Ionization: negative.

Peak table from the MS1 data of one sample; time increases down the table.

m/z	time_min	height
640.108	6.38	4.9e1
543.308	6.39	7.1e0
803.322	6.40	1.8e1
183.012	6.40	1.6e1
804.313	6.40	6.1e0
640.097	6.41	3.8e1
145.926	6.41	9.9e0
133.009	6.41	9.1e0
621.345	6.41	6.3e0
182.858	6.42	8.7e0
638.106	6.42	6.1e0
100.930	6.43	1.4e1
606.348	6.43	1.2e1
164.836	6.43	6.1e0
170.833	6.44	2.9e1
545.335	6.44	1.3e1
101.943	6.44	5.9e0
492.109	6.44	1.9e1
117.924	6.44	1.3e1
787.241	6.44	8.2e0
180.860	6.44	7.1e0
114.932	6.45	8.1e0
137.005	6.46	4.5e1
262.866	6.46	6.1e0
125.874	6.47	2.1e1
172.834	6.48	2.3e1
103.921	6.48	1.2e1
174.876	6.49	8.3e0
171.891	6.50	6.1e0
137.008	6.52	4.0e1
183.013	6.53	1.5e1
187.845	6.53	7.7e0
178.976	6.53	7.1e0
100.921	6.54	8.5e0
159.872	6.55	1.3e1
145.934	6.55	6.1e0
603.334	6.55	2.3e1
471.187	6.55	1.5e1
161.866	6.56	8.1e0
763.285	6.57	8.1e0
138.868	6.58	5.1e0
115.919	6.59	3.2e1
170.832	6.59	2.6e1
114.936	6.59	7.1e0
561.324	6.60	1.6e1
605.344	6.60	1.5e1
476.106	6.60	8.1e0
173.872	6.60	1.4e1
225.110	6.60	9.1e0
179.106	6.60	6.1e0
118.991	6.62	8.9e0
100.929	6.63	1.4e1
134.884	6.63	1.3e1
146.937	6.64	1.0e1
123.891	6.66	1.0e1
103.916	6.66	5.6e0
141.865	6.68	7.1e0
136.869	6.68	6.1e0
601.254	6.69	7.1e0
172.829	6.70	2.2e1
183.011	6.70	1.8e1
114.936	6.70	9.1e0
178.862	6.70	8.1e0
122.891	6.70	5.1e0
100.935	6.71	1.4e1
129.869	6.71	6.2e0
102.947	6.72	2.4e1
490.116	6.72	2.0e1
117.929	6.72	1.4e1
545.326	6.72	5.4e0
205.843	6.73	6.1e0
128.924	6.73	5.1e0
146.940	6.74	1.2e1
162.982	6.74	1.1e1
160.846	6.75	1.5e1
117.925	6.76	1.1e1
123.906	6.76	6.1e0
561.318	6.77	1.0e1
115.919	6.77	1.9e1
603.325	6.77	1.7e1
174.826	6.77	1.2e1
134.986	6.78	8.3e0
162.983	6.79	1.0e1
145.926	6.79	7.1e0
444.132	6.80	3.6e1
168.835	6.81	2.1e1
134.893	6.81	1.0e1
100.934	6.81	7.1e0
172.829	6.82	2.0e1
170.831	6.82	2.5e1
160.841	6.83	2.2e1
183.009	6.83	1.6e1
545.327	6.84	7.1e0
117.928	6.85	1.3e1
180.860	6.85	9.1e0
174.827	6.87	1.4e1
178.977	6.87	7.8e0
145.931	6.88	1.0e1
127.871	6.88	1.5e1
492.095	6.88	6.1e0
153.868	6.89	5.1e0
102.948	6.90	2.3e1
444.124	6.91	2.3e1
146.942	6.91	1.7e1
479.248	6.91	1.1e1
123.904	6.91	9.1e0
125.871	6.94	2.4e1
115.919	6.94	2.4e1
174.831	6.94	1.4e1
195.814	6.94	1.4e1
197.804	6.95	2.1e1
136.872	6.95	9.1e0
170.836	6.96	2.1e1
134.897	6.97	7.5e0
159.868	6.98	1.1e1
229.023	6.98	7.1e0
160.839	6.99	2.2e1
103.919	6.99	1.7e1
134.983	6.99	8.1e0
135.897	6.99	6.1e0
183.014	7.00	1.6e1
117.927	7.00	1.6e1
162.984	7.00	1.1e1
127.867	7.01	2.1e1
170.830	7.03	3.0e1
101.939	7.04	7.8e0
172.829	7.04	2.7e1
100.931	7.05	1.4e1
146.935	7.07	1.5e1
206.972	7.07	1.4e1
229.017	7.07	6.1e0
162.837	7.09	2.7e1
127.871	7.09	2.3e1
162.987	7.09	9.1e0
197.810	7.09	1.8e1
199.798	7.09	9.7e0
136.879	7.09	8.8e0
123.901	7.12	1.0e1
118.930	7.12	6.4e0
170.834	7.17	3.7e1
115.918	7.18	2.3e1
206.975	7.18	1.3e1
145.931	7.18	8.1e0
183.013	7.20	2.0e1
127.868	7.21	2.1e1
161.861	7.21	1.7e1
547.357	7.21	1.0e1
174.829	7.22	1.4e1
134.988	7.22	8.1e0
137.009	7.23	4.3e1
100.932	7.23	1.3e1
180.859	7.23	7.1e0
160.842	7.24	2.9e1
162.835	7.24	2.7e1
229.019	7.25	6.7e0
143.867	7.26	1.2e1
159.863	7.26	1.0e1
122.892	7.26	9.9e0
125.873	7.27	3.2e1
183.009	7.29	1.7e1
103.922	7.30	1.1e1
100.928	7.30	1.1e1
134.871	7.30	8.0e0
102.946	7.31	2.6e1
141.866	7.31	1.1e1
242.171	7.31	2.0e1
172.830	7.32	2.8e1
117.927	7.32	1.8e1
118.928	7.32	6.1e0
115.921	7.33	1.9e1
146.939	7.33	1.3e1
159.857	7.33	9.1e0
100.933	7.34	9.9e0
476.092	7.37	1.3e1
174.877	7.37	7.9e0
195.811	7.37	2.0e1
101.937	7.37	1.1e1
145.930	7.37	1.1e1
177.851	7.40	6.1e0
174.828	7.41	1.2e1
205.841	7.41	7.1e0
123.904	7.42	6.1e0
162.842	7.42	2.5e1
160.844	7.43	3.1e1
100.932	7.44	1.1e1
206.970	7.44	1.0e1
157.856	7.44	5.1e0
114.931	7.45	5.5e0
172.833	7.46	2.8e1
197.808	7.48	2.9e1
145.928	7.48	9.1e0
199.804	7.49	1.5e1
157.862	7.49	7.1e0
195.808	7.51	2.7e1
476.105	7.51	5.5e0
183.016	7.52	1.7e1
182.858	7.52	7.1e0
162.983	7.54	1.4e1
589.340	7.55	7.1e0
162.837	7.57	2.7e1
